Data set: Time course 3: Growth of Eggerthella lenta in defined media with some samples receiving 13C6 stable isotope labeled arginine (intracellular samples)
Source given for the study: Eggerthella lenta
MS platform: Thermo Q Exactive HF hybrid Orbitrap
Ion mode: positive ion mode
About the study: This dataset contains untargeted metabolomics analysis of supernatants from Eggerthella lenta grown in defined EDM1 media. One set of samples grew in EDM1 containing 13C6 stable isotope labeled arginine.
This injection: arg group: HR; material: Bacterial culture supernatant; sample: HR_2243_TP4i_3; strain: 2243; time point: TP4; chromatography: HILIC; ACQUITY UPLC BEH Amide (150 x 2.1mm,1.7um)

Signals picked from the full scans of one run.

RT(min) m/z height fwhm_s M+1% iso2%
5.24 99.0139 1.4e5 6 - -
5.24 214.1233 1.0e5 14 - -
5.24 213.2073 6.7e4 8 - -
5.25 159.9731 4.9e4 11 - -
5.28 214.0327 3.4e5 25 - -
5.28 98.0602 7.0e4 42 - -
5.28 320.2070 6.3e4 2 - -
5.28 112.0758 4.7e4 22 - -
5.28 246.2428 4.5e4 12 - -
5.29 115.0868 3.6e5 52 - -
5.29 142.0040 1.8e5 58 - -
5.29 120.1036 1.8e5 56 - -
5.29 215.1035 1.1e5 12 - -
5.29 130.0501 9.9e4 47 - -
5.29 197.1682 9.8e4 15 - -
5.29 98.0137 8.6e4 9 - -
5.29 220.1704 5.5e4 59 - -
5.32 148.0970 1.8e5 5 - -
5.32 214.0589 1.1e5 5 - -
5.32 214.0472 5.1e4 3 - -
5.32 193.9299 4.6e4 23 - -
5.33 131.1181 3.8e5 82 8 -
5.33 84.0809 1.6e5 47 - -
5.33 214.0378 8.5e4 4 - -
5.33 170.1290 6.1e4 47 - -
5.33 198.1600 6.0e4 29 - -
5.34 202.1435 6.0e4 7 - -
5.34 159.0267 5.2e4 19 - -
5.34 182.9978 4.9e4 13 - -
5.35 99.0137 1.1e5 2 - -
5.35 148.0428 9.4e4 6 - -
5.35 206.0669 5.3e4 55 - -
5.36 117.1023 1.2e5 40 - -
5.36 196.1525 7.4e4 8 - -
5.36 76.0394 7.1e4 75 - -
5.36 562.3437 6.7e4 3 - -
5.36 239.1495 5.2e4 35 - -
5.37 196.1801 2.0e5 17 - -
5.37 302.1966 1.5e5 4 - -
5.37 214.0637 1.2e5 10 - -
5.37 198.1961 8.6e4 9 - -
5.37 214.0538 5.2e4 3 - -
5.37 123.0554 4.3e4 3 - -
5.39 258.1705 4.6e5 4 - -
5.40 194.1181 5.0e4 52 - -
5.40 214.2038 4.6e4 9 - -
5.40 178.0354 4.5e4 8 - -
5.40 151.0966 4.3e4 31 - -
5.41 61.0399 3.9e5 32 - -
5.41 60.0640 3.1e5 48 - -
5.41 214.1156 2.0e5 8 - -
5.41 98.9843 1.4e5 3 - -
5.41 141.9528 1.3e5 16 - -
5.41 89.0598 6.7e4 15 - -
5.41 196.1879 6.0e4 9 - -
5.41 141.9695 4.3e4 11 - -
5.42 127.0728 3.6e5 4 - -
5.42 196.1592 2.3e5 144 - -
5.42 293.1909 1.4e5 3 - -
5.42 182.9762 1.2e5 15 - -
5.42 141.9536 1.1e5 12 - -
5.42 99.0139 1.0e5 10 - -
5.42 214.9773 8.2e4 7 - -
5.42 392.2468 6.8e4 18 - -
5.42 196.1194 6.8e4 20 - -
5.42 585.3751 5.8e4 4 - -
5.42 127.0868 4.8e4 72 - -
5.44 226.0904 9.0e4 6 - -
5.44 110.5219 6.1e4 7 - -
5.44 232.1137 5.1e4 5 - -
5.45 214.1451 3.2e5 12 - -
5.45 214.0673 2.5e5 5 - -
5.45 215.1039 1.3e5 16 - -
5.45 300.1265 7.5e4 5 - -
5.46 77.0390 6.7e5 7 6 -
5.46 217.0981 6.5e4 93 - -
5.46 200.0746 5.6e4 5 - -
5.46 183.9840 5.0e4 7 - -
5.46 158.0349 4.5e4 15 - -
5.47 214.0707 3.3e5 5 - -
5.47 214.1123 2.0e5 3 - -
5.47 214.9720 1.7e5 6 - -
5.47 74.0987 7.5e4 8 - -
5.48 76.0758 2.3e5 4 - -
5.48 134.0813 2.1e5 4 - -
5.48 139.9988 7.0e4 8 - -
5.48 99.0554 6.5e4 4 - -
5.48 196.9435 4.7e4 11 - -
5.49 143.9594 2.5e5 4 - -
5.49 214.1260 9.0e4 9 - -
5.49 231.1302 6.4e4 4 - -
5.49 233.1219 6.0e4 33 - -
5.49 286.1590 4.5e4 3 - -
5.50 214.0529 8.5e4 14 - -
5.51 214.0350 2.3e5 18 21 -
5.51 121.0649 6.5e4 16 - -
5.52 214.0602 1.1e5 9 - -
5.52 118.0685 7.2e4 5 - -
5.52 100.0776 4.4e4 5 - -
5.52 129.0659 4.3e4 37 - -
5.53 293.1909 1.4e5 3 39 -
5.53 110.0602 6.0e4 5 - -
5.53 306.1911 5.1e4 2 - -
5.54 119.0692 3.1e5 3 - -
5.54 197.1680 8.2e4 13 - -
5.54 196.2190 7.3e4 24 - -
5.54 106.0500 5.4e4 29 - -
5.54 132.0657 4.6e4 38 - -
5.54 184.1447 4.5e4 26 - -
5.54 78.0422 4.4e4 8 - -
5.55 73.0649 2.9e5 15 - -
5.56 143.9593 2.4e5 20 - -
5.56 214.1157 1.5e5 6 - -
5.56 228.2319 4.2e4 10 - -
5.57 158.0240 1.2e5 16 - -
5.58 90.0915 2.3e5 4 - -
5.58 159.0267 5.0e4 30 - -
5.59 72.0811 6.5e5 4 - -
5.59 434.7809 9.9e4 10 - -
5.59 197.1683 9.7e4 8 - -
5.59 214.0397 6.7e4 6 - -
5.60 60.0446 5.4e5 4 - -
5.60 214.1449 2.6e5 10 14 -
5.60 148.0429 2.1e5 27 - -
5.60 146.1178 1.2e5 4 - -
5.60 214.1302 7.5e4 19 - -
5.60 93.0739 7.2e4 33 - -
5.60 200.0745 4.4e4 14 - -
5.60 143.0897 4.2e4 25 - -
5.61 77.0390 6.2e5 4 - -
5.61 124.0871 5.0e5 31 - -
5.61 60.0640 3.3e5 7 - -
5.61 76.0781 3.0e5 3 - -
5.61 150.0585 1.5e5 57 - -
5.61 118.0676 8.2e4 3 - -
5.61 196.1868 6.7e4 23 - -
5.61 213.9733 5.4e4 8 - -
5.61 133.0319 4.6e4 48 - -
5.62 196.1560 9.3e4 20 - -
5.63 105.9539 1.5e5 34 - -
5.63 214.0466 4.7e4 5 - -
5.63 158.0193 4.7e4 15 - -
5.64 99.0136 6.0e4 3 - -
5.64 89.0791 4.4e4 6 - -
5.65 199.1809 6.3e5 5 11 -
5.65 60.0446 5.0e5 10 - -
5.65 198.1813 1.7e5 4 - -
5.66 130.0977 2.0e5 4 - -
5.66 117.1041 1.8e5 4 - -
5.66 134.1113 7.7e4 5 - -
5.66 127.1231 7.6e4 5 - -
5.66 231.1030 6.6e4 4 - -
5.66 136.1121 4.5e4 6 - -
5.67 256.1005 9.8e4 4 - -
5.67 197.1677 8.8e4 9 - -
5.68 240.2070 5.9e4 38 - -
5.68 195.9937 4.6e4 19 - -
5.68 320.8842 4.4e4 17 - -
5.69 104.1071 5.8e5 4 5 -
5.69 277.8604 5.6e4 60 - -
5.69 183.1497 4.9e4 28 - -
5.70 215.1031 1.0e5 13 - -
5.70 118.0677 6.9e4 3 - -
5.70 584.3570 5.2e4 16 - -
5.71 142.0040 1.9e5 104 - -
5.71 196.1556 8.4e4 6 - -
5.71 214.0535 5.5e4 7 - -
5.71 208.1699 4.6e4 42 - -
5.71 99.0136 4.6e4 5 - -
5.72 141.9525 7.6e4 18 - -
5.72 231.1300 6.2e4 12 - -
5.72 196.2191 6.0e4 6 - -
5.72 196.1174 5.7e4 15 - -
5.72 200.0741 5.6e4 15 - -
5.72 562.3437 5.3e4 9 - -
5.72 156.1021 4.2e4 52 - -
5.73 196.1208 7.2e4 13 - -
5.73 112.0507 5.1e4 4 - -
5.74 98.5121 6.4e5 10 - -
5.74 241.2040 3.7e5 4 26 -
5.75 198.1769 2.6e5 20 - -
5.75 141.9536 6.0e4 11 - -
5.77 90.0914 1.0e5 6 - -
5.77 226.0903 7.0e4 18 - -
5.77 78.0422 4.3e4 3 - -
5.77 213.9760 4.2e4 9 - -
5.78 134.1177 6.5e5 15 9 -
5.78 196.1789 2.2e5 27 - -
5.78 197.1675 9.6e4 15 - -
5.78 214.1256 8.0e4 11 - -
5.78 214.0542 7.9e4 10 - -
5.78 214.0500 6.5e4 4 - -
5.79 152.0475 8.3e4 66 - -
5.79 214.1325 6.6e4 14 - -
5.79 195.1233 6.3e4 9 - -
5.79 215.1087 5.7e4 5 - -
5.79 106.0499 5.1e4 6 - -
5.80 162.1126 6.6e5 6 7 -
5.80 214.0669 2.9e5 6 - -
5.80 152.0707 8.5e4 4 - -
5.80 540.3307 4.5e4 18 - -
5.80 163.0981 4.3e4 22 - -
5.82 100.9322 1.0e5 6 - -
5.82 119.0857 6.6e4 26 - -
5.82 214.1400 4.8e4 8 - -
5.83 143.1181 5.5e4 13 - -
5.83 188.1289 4.7e4 43 - -
5.83 209.9459 4.5e4 51 - -
5.84 196.1802 2.1e5 32 - -
5.84 215.1046 1.4e5 19 - -
5.84 198.1961 8.6e4 35 - -
5.84 446.2598 4.7e4 5 - -
5.84 139.9986 4.5e4 4 - -
5.85 214.1475 3.4e5 26 11 -
5.85 198.1769 2.4e5 8 - -
5.85 324.1842 5.3e4 41 - -
5.85 157.0974 4.8e4 6 - -
5.86 222.1489 2.7e5 6 - -
5.86 214.0602 1.0e5 7 - -
5.86 402.2337 7.0e4 5 - -
5.86 151.0966 4.4e4 11 - -
5.88 143.9593 1.6e5 22 - -
5.88 358.2074 7.9e4 5 - -
5.88 228.2322 5.0e4 53 - -
5.90 214.0706 3.2e5 6 - -
5.90 112.0507 2.5e5 4 - -
5.90 214.1122 2.3e5 12 - -
5.90 106.0500 5.7e4 10 - -
5.90 235.1189 5.4e4 4 - -
5.90 213.9756 5.2e4 10 - -
5.90 294.1735 5.1e4 19 - -
5.90 584.8588 4.5e4 12 - -
5.91 113.0540 1.2e5 4 - -
5.92 186.1130 5.5e4 4 - -
5.93 198.1769 2.4e5 6 - -
5.93 144.0657 1.3e5 21 - -
5.93 162.0957 1.1e5 3 - -
5.93 197.1680 1.1e5 17 - -
5.93 78.0422 4.3e4 5 - -
5.94 214.1497 2.7e5 6 - -
5.94 314.1812 2.3e5 6 - -
5.94 213.2129 1.8e5 7 - -
5.94 161.0922 1.7e5 3 - -
5.94 84.0445 5.7e4 23 - -
5.94 195.1232 5.6e4 8 - -
5.94 145.0691 4.3e4 4 - -
5.96 215.1050 1.1e5 9 - -
5.96 154.1089 9.5e4 3 - -
5.96 215.1089 4.3e4 6 - -
5.97 230.1763 6.5e4 3 - -
5.99 78.0423 5.4e4 3 - -
5.99 322.1942 4.2e4 5 - -
6.00 73.0762 2.1e5 34 - -
6.00 73.0649 1.1e5 13 - -
6.01 61.0399 1.9e5 27 - -
6.01 258.1270 9.6e4 62 - -
6.01 231.1302 6.4e4 8 - -
6.02 214.1271 7.7e4 16 - -
6.02 254.2233 5.8e4 15 - -
6.03 198.1769 2.5e5 4 - -
6.03 265.1775 1.1e5 28 - -
6.03 196.1178 6.5e4 6 - -
6.03 214.1336 5.3e4 5 - -
6.03 106.0499 5.1e4 6 - -
6.04 214.0309 3.0e5 14 - -
6.04 273.2072 9.0e4 2 - -
6.04 196.1506 6.3e4 8 - -
6.04 228.1607 6.1e4 5 - -
6.06 196.2188 6.0e4 10 - -
6.06 137.1301 5.3e4 3 - -
6.06 213.9743 4.6e4 8 - -
6.07 224.1284 2.7e5 4 - -
6.07 119.0856 5.7e4 13 - -
6.08 90.0551 4.7e5 47 - -
6.08 120.0657 2.6e5 107 - -
6.08 150.0585 1.9e5 59 - -
6.08 214.1384 5.6e4 8 - -
6.08 227.2197 4.3e4 24 - -
6.09 90.0915 1.1e5 6 - -
6.09 100.9323 6.6e4 20 - -
6.11 77.0374 9.1e4 8 - -
6.11 195.1237 5.6e4 9 - -
6.11 193.9299 4.9e4 19 - -
6.12 242.1766 1.1e5 8 - -
6.12 196.1515 5.1e4 7 - -
6.13 362.7595 1.5e5 4 40 -
6.13 158.0351 5.1e4 22 - -
6.13 214.0397 4.9e4 5 - -
6.14 214.1088 3.7e5 9 - -
6.14 215.1052 1.2e5 14 - -
6.14 140.0899 8.9e4 3 - -
6.14 196.1869 7.0e4 16 - -
6.14 234.1153 6.8e4 42 - -
6.15 384.7726 4.9e5 4 42 -
6.15 196.1803 1.8e5 8 - -
6.15 256.8511 1.6e5 4 42 -
6.15 214.1189 1.1e5 4 - -
6.15 314.8502 9.3e4 69 - -
6.15 214.0566 8.0e4 4 - -
6.15 214.1292 6.7e4 6 - -
6.15 233.1220 6.3e4 35 - -
6.15 118.0688 4.4e4 5 - -
6.16 72.0810 6.8e5 4 - -
6.16 243.6851 3.9e5 3 - -
6.16 526.3618 8.0e4 5 - -
6.16 540.3311 4.4e4 17 - -
6.17 116.0820 6.7e5 3 5 -
6.17 216.1605 1.9e5 3 - -
6.17 351.2439 1.3e5 3 62 -
6.17 119.0920 1.2e5 3 - -
6.17 102.0848 8.0e4 3 - -
6.18 137.0460 2.6e5 3 15 -
6.18 287.2179 9.7e4 2 - -
6.18 269.0887 9.6e4 3 - -
6.18 231.1301 6.9e4 5 - -
6.18 128.0820 4.7e4 5 - -
6.18 295.8710 4.3e4 12 - -
6.19 214.1521 8.4e4 5 - -
6.20 88.0758 2.4e5 14 - -
6.20 62.0562 1.2e5 3 - -
6.21 214.1483 3.4e5 14 - -
6.21 215.1033 1.3e5 15 - -
6.21 196.2213 7.6e4 28 - -
6.21 78.0423 4.6e4 6 - -
6.21 360.2015 4.4e4 4 - -
6.22 214.0671 2.6e5 8 - -
6.22 199.1572 2.6e5 3 19 -
6.22 244.1560 2.1e5 4 - -
6.22 214.1157 1.5e5 6 - -
6.22 485.3586 1.5e5 3 29 -
6.22 233.1220 5.9e4 26 - -
6.23 170.0925 2.6e5 4 - -
6.24 214.0603 1.1e5 15 - -
6.26 186.0589 8.7e4 4 - -
6.26 207.1128 5.9e4 3 - -
6.26 159.0266 5.3e4 12 - -
6.26 286.2142 3.0e5 3 - -
6.26 286.2217 7.1e4 2 - -
6.26 119.0856 4.8e4 2 - -
6.26 118.0687 4.6e4 4 - -
6.27 230.1405 2.9e5 7 - -
6.27 196.1796 1.5e5 6 - -
6.27 196.1560 9.0e4 31 - -
6.27 197.1687 6.7e4 5 - -
6.27 214.2114 5.0e4 16 - -
6.27 256.1006 4.9e4 4 - -
6.27 221.0926 4.3e4 2 - -
6.28 111.0918 1.3e5 31 - -
6.28 214.1191 9.7e4 16 - -
6.28 200.0746 7.1e4 7 - -
6.28 214.2077 4.4e4 11 - -
6.29 168.9198 4.4e4 17 - -
6.30 140.9963 9.6e4 9 - -
6.32 214.0705 3.6e5 4 - -
6.32 214.1124 1.7e5 3 - -
6.32 197.1679 8.5e4 20 - -
6.32 196.1521 7.5e4 16 - -
6.32 313.1436 6.2e4 62 - -
6.32 214.1292 5.2e4 5 - -
6.33 106.0864 9.8e4 5 - -
6.33 196.1836 7.0e4 21 - -
6.34 214.0534 8.0e4 7 - -
6.34 78.0423 5.1e4 22 - -
6.34 234.9563 4.4e4 24 - -
6.35 60.0446 2.9e5 9 - -
6.35 73.0761 1.8e5 4 - -
6.35 231.1030 7.0e4 32 - -
6.35 214.1389 5.4e4 12 - -
6.35 142.0977 4.5e4 6 - -
6.35 196.1800 1.8e5 8 - -
6.35 270.1551 1.3e5 5 - -
6.35 244.1560 1.2e5 4 - -
6.35 136.0971 8.5e4 6 - -
6.35 64.0160 4.9e4 46 - -
6.37 253.1280 1.0e5 6 - -
6.37 197.1678 9.9e4 20 - -
6.38 77.0389 6.6e5 5 - -
6.38 214.0740 4.7e5 43 9 -
6.38 198.1769 2.6e5 23 - -
6.38 196.1615 2.5e5 42 - -
6.38 86.0601 2.4e5 10 - -
6.38 214.0673 2.0e5 5 - -
6.38 173.1285 9.6e4 4 - -
6.38 119.0857 6.5e4 33 - -
6.42 214.1121 1.7e5 7 - -
6.42 196.1801 1.7e5 8 - -
6.42 198.1958 7.2e4 8 - -
6.44 106.0864 2.2e5 15 - -
6.45 170.0270 2.7e5 4 - -
6.45 88.0758 2.6e5 10 - -
6.45 73.0761 2.2e5 4 - -
6.45 214.9723 1.5e5 7 - -
6.45 213.2126 1.4e5 7 - -
6.45 117.1388 7.6e4 28 - -
6.45 106.0499 4.5e4 5 - -
6.47 219.0482 4.8e4 29 - -
6.48 214.0356 2.1e5 8 - -
6.48 150.1506 8.2e4 3 - -
6.48 196.1868 6.1e4 12 - -
6.50 196.1616 2.2e5 4 - -
